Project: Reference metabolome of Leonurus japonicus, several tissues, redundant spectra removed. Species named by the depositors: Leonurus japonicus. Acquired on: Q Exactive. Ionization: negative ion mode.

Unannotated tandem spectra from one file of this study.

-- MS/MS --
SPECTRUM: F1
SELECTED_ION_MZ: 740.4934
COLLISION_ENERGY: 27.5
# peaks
61.9883 / 100

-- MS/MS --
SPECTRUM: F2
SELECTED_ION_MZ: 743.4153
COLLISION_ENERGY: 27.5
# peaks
70.3268 / 100
136.5000 / 70
77.1850 / 67
333.0244 / 65
156.5928 / 63
196.6383 / 62
197.4034 / 62
79.7203 / 61
273.4521 / 59
57.3523 / 58
51.7526 / 57
98.1727 / 57
56.8927 / 55

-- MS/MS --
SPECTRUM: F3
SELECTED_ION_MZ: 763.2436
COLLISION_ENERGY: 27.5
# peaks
96.9602 / 100
96.9695 / 26
399.1076 / 20
78.9591 / 15
421.0659 / 5
79.9575 / 5
481.0832 / 4
665.2214 / 3
703.1672 / 2

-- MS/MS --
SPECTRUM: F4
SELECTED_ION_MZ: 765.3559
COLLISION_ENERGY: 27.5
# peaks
88.9881 / 100
60.9931 / 17
89.0246 / 8
138.9757 / 2

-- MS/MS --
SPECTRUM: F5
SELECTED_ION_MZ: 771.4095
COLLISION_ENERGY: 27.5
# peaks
61.9884 / 100
59.0137 / 90
223.1348 / 82
293.2123 / 67
69.0916 / 56
366.8193 / 55
737.5338 / 52
62.9351 / 50
277.2180 / 49
699.7729 / 49
638.4531 / 47
116.9292 / 44

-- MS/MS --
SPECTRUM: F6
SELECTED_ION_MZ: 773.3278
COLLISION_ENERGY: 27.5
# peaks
96.9602 / 100
78.9592 / 5
79.9575 / 3
96.9223 / 3
453.0928 / 3

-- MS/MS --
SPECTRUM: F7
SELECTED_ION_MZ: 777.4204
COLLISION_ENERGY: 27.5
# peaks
277.2175 / 100
209.1183 / 76
201.1132 / 39
227.1286 / 25
777.4118 / 20
253.0939 / 16
235.0829 / 10
61.9884 / 9
445.2083 / 9
293.2118 / 8
278.2201 / 8
513.3057 / 8
223.1348 / 7
437.2047 / 7
419.1915 / 6
59.0139 / 5
697.4210 / 5
220.7472 / 5
749.0496 / 5
574.7092 / 4
207.1017 / 4

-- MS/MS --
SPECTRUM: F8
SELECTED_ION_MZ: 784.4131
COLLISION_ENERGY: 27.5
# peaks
61.9884 / 100

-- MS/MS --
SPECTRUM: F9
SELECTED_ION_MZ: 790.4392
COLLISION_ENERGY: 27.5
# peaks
61.9883 / 100

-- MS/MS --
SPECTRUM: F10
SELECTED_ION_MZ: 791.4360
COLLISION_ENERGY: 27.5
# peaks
61.9882 / 100
523.9003 / 75
727.6417 / 67
746.8437 / 65
463.4013 / 62
249.8836 / 57

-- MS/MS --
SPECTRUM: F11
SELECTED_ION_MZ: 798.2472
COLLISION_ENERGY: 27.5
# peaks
61.9883 / 100

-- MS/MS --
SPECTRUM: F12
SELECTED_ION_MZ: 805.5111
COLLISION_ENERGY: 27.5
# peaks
291.1967 / 100
111.0817 / 8
195.1394 / 5
277.2177 / 5
292.2006 / 5
59.0138 / 2

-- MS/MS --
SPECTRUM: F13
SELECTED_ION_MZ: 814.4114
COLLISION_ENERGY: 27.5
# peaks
61.9883 / 100

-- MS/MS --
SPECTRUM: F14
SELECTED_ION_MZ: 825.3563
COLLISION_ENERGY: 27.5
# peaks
82.9542 / 100
66.9593 / 3

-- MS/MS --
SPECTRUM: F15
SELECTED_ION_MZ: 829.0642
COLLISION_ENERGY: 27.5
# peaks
201.0256 / 100
59.0138 / 96
343.0370 / 52
626.8923 / 23
345.0355 / 20
202.0268 / 19
344.0401 / 17
159.0151 / 15
203.0228 / 13
624.8898 / 10
482.8783 / 8
625.8866 / 8
96.9601 / 8
157.0353 / 7
483.8767 / 7
627.8901 / 6
484.8760 / 6
303.0231 / 5
301.0274 / 5
178.9507 / 4
393.1678 / 3
440.8676 / 3
358.8756 / 3
473.6789 / 3
69.9808 / 3
141.9062 / 3

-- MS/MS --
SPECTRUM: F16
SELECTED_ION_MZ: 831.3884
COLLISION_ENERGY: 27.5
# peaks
88.9881 / 100
60.9931 / 17
787.3771 / 6
697.3672 / 6
153.0672 / 2

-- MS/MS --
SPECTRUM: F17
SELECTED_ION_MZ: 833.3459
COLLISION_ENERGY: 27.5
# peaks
337.2387 / 100
379.2495 / 14
59.0138 / 7
351.2542 / 5
338.2419 / 5
613.2663 / 5
71.0139 / 4
490.2003 / 3
203.0555 / 2
581.2397 / 2
101.0243 / 2
583.3139 / 2
73.0295 / 2

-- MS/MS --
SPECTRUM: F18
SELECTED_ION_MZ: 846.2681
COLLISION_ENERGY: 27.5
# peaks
61.9883 / 100

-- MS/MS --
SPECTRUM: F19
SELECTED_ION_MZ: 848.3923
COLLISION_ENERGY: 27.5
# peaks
61.9883 / 100

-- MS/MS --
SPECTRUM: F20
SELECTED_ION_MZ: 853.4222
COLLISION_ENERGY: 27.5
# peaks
61.9883 / 100

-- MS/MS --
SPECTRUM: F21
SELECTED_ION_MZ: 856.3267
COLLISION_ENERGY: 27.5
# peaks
61.9883 / 100
613.2675 / 9
631.2776 / 7

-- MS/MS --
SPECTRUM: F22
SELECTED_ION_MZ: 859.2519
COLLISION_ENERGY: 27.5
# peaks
88.9881 / 100
60.9931 / 19
769.2559 / 13
175.0405 / 3
160.0167 / 3

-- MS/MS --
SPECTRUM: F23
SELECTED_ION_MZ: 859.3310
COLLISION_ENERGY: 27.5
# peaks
116.9287 / 100
99.9260 / 12
117.9291 / 3

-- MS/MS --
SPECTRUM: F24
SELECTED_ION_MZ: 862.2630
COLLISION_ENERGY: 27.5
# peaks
61.9883 / 100
651.2297 / 9
175.0401 / 4
160.0168 / 3

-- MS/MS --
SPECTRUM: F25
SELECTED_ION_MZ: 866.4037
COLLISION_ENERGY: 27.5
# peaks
61.9884 / 100

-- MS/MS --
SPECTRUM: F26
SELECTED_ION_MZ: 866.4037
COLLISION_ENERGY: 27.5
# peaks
61.9884 / 100

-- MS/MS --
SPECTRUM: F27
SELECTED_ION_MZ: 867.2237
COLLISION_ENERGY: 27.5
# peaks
96.9602 / 100
79.9574 / 4
161.0247 / 3

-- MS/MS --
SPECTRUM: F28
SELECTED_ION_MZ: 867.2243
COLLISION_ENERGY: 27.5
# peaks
96.9602 / 100
79.9575 / 4

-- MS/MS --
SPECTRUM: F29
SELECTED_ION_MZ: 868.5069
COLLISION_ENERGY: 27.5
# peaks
61.9883 / 100

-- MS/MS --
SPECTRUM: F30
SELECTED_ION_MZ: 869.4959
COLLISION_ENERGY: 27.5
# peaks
279.2332 / 100
253.2175 / 81
447.2521 / 40
421.2358 / 35
78.9592 / 14
110.9854 / 9
167.0114 / 8
185.0223 / 5
280.2362 / 3

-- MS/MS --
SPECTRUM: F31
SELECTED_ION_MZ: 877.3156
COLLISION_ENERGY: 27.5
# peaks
611.2517 / 100
285.1246 / 54
579.2258 / 48
671.2723 / 38
535.2358 / 27
267.1138 / 21
213.1035 / 19
122.0614 / 18
639.2472 / 17
653.2603 / 14
621.2358 / 13
370.1569 / 11
239.1192 / 9
561.2151 / 9
241.1344 / 9
329.1541 / 9
412.1665 / 8
398.1516 / 7
174.0558 / 7
493.2248 / 7
356.1413 / 6
612.2570 / 5
397.1424 / 5
438.1461 / 5
283.1086 / 5
593.2408 / 5
396.1340 / 4
372.1710 / 4
413.1741 / 4
595.2526 / 4
134.0611 / 4
411.1582 / 4
203.0585 / 4
160.0645 / 3
293.1299 / 3
85.0295 / 3

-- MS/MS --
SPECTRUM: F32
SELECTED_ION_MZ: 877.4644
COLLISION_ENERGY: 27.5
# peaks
152.9960 / 100
78.9591 / 62
431.2207 / 35
277.2175 / 15
96.9696 / 8
445.2362 / 7
171.0062 / 3
150.9801 / 2

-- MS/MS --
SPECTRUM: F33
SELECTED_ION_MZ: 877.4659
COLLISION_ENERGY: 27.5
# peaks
152.9961 / 100
78.9591 / 79
431.2209 / 51
277.2175 / 24
445.2357 / 9
96.9699 / 6
171.0069 / 2

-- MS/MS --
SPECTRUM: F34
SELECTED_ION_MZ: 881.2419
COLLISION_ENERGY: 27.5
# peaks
96.9602 / 100
79.9575 / 4
78.9591 / 4

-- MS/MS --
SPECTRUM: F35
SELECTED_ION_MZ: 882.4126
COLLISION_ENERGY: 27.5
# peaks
61.9883 / 100

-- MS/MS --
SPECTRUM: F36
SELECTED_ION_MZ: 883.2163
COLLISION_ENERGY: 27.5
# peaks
96.9602 / 100
161.0247 / 10
755.2410 / 5
133.0298 / 5
135.0454 / 4
79.9575 / 4
179.0355 / 2

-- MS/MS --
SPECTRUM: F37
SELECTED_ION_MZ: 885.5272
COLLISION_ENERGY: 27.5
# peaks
293.2490 / 100
255.2332 / 64
461.2677 / 45
423.2520 / 39
78.9591 / 10
110.9855 / 8
167.0117 / 7
294.2525 / 4
185.0219 / 4
256.2368 / 3
462.2735 / 3
424.2539 / 2

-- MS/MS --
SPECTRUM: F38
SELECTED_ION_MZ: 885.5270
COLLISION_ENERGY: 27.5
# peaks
293.2489 / 100
255.2330 / 68
461.2673 / 36
423.2519 / 29
78.9590 / 9
110.9851 / 7
167.0115 / 7
294.2527 / 6
185.0228 / 5
69.9923 / 3
462.2743 / 2
424.2527 / 2

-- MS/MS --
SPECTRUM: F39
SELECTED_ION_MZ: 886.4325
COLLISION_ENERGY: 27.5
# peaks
61.9883 / 100
793.4255 / 3

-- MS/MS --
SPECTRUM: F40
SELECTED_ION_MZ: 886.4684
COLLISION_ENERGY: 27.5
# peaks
61.9884 / 100
793.4603 / 3
